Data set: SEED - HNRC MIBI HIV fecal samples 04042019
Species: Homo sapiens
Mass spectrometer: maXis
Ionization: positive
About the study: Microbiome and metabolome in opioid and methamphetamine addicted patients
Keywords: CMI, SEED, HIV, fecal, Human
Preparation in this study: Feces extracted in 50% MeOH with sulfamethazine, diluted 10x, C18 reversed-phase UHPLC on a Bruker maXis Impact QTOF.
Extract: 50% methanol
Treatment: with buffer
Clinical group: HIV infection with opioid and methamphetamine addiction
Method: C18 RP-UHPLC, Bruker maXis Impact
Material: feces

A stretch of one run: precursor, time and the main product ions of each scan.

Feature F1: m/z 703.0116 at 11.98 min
223.0694 = 353 / 277.2190 = 384 / 323.2511 = 496 / 375.2785 = 515 / 493.3178 = 432 / 571.5018 = 395 / 572.5170 = 308 / 625.3965 = 1000 / 670.4720 = 718 / 703.0031 = 316

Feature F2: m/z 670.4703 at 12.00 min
226.9545 = 18 / 233.1931 = 16 / 493.3123 = 19 / 537.3386 = 20 / 581.3625 = 23 / 625.3837 = 16 / 670.4698 = 1000

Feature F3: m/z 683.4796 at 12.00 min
277.2233 = 44 / 537.3361 = 63 / 581.3647 = 45 / 625.3917 = 53 / 680.5089 = 51 / 681.5459 = 41 / 683.4808 = 1000

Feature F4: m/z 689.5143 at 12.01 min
309.2350 = 245 / 323.2545 = 217 / 421.2930 = 193 / 557.4785 = 166 / 557.5206 = 114 / 625.5213 = 167 / 686.4342 = 218 / 689.5156 = 1000

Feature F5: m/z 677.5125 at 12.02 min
297.2365 = 342 / 323.2517 = 183 / 349.2709 = 254 / 351.2844 = 172 / 375.2844 = 129 / 421.2962 = 98 / 545.4872 = 312 / 546.4910 = 102 / 631.5050 = 81 / 677.5123 = 1000

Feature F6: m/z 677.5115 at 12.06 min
297.2364 = 488 / 323.2527 = 202 / 349.2639 = 195 / 351.2815 = 147 / 375.2860 = 133 / 395.2737 = 173 / 421.2881 = 140 / 545.4865 = 355 / 546.5019 = 103 / 677.5134 = 1000
